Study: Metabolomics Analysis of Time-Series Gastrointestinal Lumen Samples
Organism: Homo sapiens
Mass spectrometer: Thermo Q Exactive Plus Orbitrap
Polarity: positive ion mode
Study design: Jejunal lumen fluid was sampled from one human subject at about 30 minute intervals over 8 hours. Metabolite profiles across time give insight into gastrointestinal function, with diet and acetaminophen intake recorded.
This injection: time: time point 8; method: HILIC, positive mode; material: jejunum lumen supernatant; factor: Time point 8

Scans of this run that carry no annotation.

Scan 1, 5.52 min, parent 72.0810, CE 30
55.0547 2
72.0810 100

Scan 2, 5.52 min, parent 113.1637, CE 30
70.0652 52
80.1064 24
96.0810 100

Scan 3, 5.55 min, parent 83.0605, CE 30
56.0499 2
83.0606 100

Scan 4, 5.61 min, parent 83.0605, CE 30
56.0499 2
83.0606 100

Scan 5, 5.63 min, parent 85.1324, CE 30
66.1156 47
68.1297 100
85.1324 48

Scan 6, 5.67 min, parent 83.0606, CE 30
56.0499 2
83.0606 100

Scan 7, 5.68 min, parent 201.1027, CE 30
130.0867 2
201.1028 100

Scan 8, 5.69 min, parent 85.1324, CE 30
66.1156 47
68.1297 100
85.1324 46

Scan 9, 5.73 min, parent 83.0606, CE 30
56.0499 2
83.0605 100

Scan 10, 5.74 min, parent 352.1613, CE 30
127.0396 100
145.0495 28
216.8965 16
276.1528 14

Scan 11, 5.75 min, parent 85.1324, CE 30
66.1156 47
68.1297 100
85.1324 48

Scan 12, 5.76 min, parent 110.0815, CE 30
55.0546 15
67.0420 39
80.0497 16
82.0653 100

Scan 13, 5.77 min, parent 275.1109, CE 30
125.0712 1
275.1108 100

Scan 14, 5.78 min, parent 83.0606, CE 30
56.0499 2
83.0606 100

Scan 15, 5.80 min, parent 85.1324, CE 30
66.1156 49
68.1297 100
85.1324 45

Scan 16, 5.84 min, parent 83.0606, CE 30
56.0499 2
83.0606 100

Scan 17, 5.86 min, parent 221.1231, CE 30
221.1230 100
221.1900 1

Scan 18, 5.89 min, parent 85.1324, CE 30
66.1156 44
68.1297 100
85.1324 48

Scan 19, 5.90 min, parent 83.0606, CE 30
56.0499 2
83.0606 100

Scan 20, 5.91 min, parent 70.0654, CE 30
68.0498 1
70.0654 100

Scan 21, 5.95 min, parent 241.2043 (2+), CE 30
58.0655 100
81.0701 13
84.0811 6
95.0857 3
123.1171 30
140.1436 10
241.2043 50
342.2650 62
343.2680 6
464.3731 2

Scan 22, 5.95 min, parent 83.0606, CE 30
56.0498 2
83.0606 100

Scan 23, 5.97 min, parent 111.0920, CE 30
70.0654 20
111.0919 100

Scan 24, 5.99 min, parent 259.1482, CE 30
113.1169 16
196.9306 100
215.0973 16

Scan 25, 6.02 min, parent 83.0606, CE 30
56.0499 2
83.0606 100

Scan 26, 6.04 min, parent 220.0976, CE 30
55.0279 9
148.0618 8
160.0621 70
202.1093 100
220.0986 46

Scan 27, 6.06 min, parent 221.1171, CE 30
160.0623 19
161.0663 43
203.1125 100

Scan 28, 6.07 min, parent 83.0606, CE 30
56.0498 2
83.0605 100

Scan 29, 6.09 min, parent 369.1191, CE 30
145.0289 17
177.0552 100

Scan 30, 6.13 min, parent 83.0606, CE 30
56.0499 2
83.0606 100

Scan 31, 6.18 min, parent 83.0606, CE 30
56.0499 2
83.0605 100

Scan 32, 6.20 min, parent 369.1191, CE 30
145.0289 18
177.0552 100

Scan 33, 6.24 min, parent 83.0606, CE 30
56.0499 2
83.0606 100

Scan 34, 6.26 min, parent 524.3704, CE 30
59.0607 100

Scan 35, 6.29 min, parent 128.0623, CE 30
54.1734 1
55.7025 1
84.1620 1
93.6480 1
128.0624 100

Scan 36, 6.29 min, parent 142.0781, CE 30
86.0965 16
96.0527 15
106.0482 3
142.0782 100

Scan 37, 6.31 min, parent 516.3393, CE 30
81.0700 3
86.0965 3
95.0858 3
105.0700 3
107.0858 5
119.0858 3
126.0223 41
133.1014 3
145.1015 4
147.1171 4
157.1012 3
159.1172 8
161.1328 3
171.1171 3
183.1174 3
185.1331 4
187.1472 3
199.1487 11
201.1639 3
208.0643 15
209.1330 17
211.1488 5
213.1642 12
223.1482 3
225.1644 5
227.1436 18
227.1799 9
229.1592 3
241.1593 3
241.1956 6
295.2060 3
295.2432 3
319.2428 27
337.2533 58
462.2681 100
480.2794 7

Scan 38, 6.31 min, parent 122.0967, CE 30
79.0543 1
122.0968 100

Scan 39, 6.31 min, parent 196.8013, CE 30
81.0701 73
84.0446 100
95.0856 90

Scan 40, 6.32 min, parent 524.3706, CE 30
59.0607 100
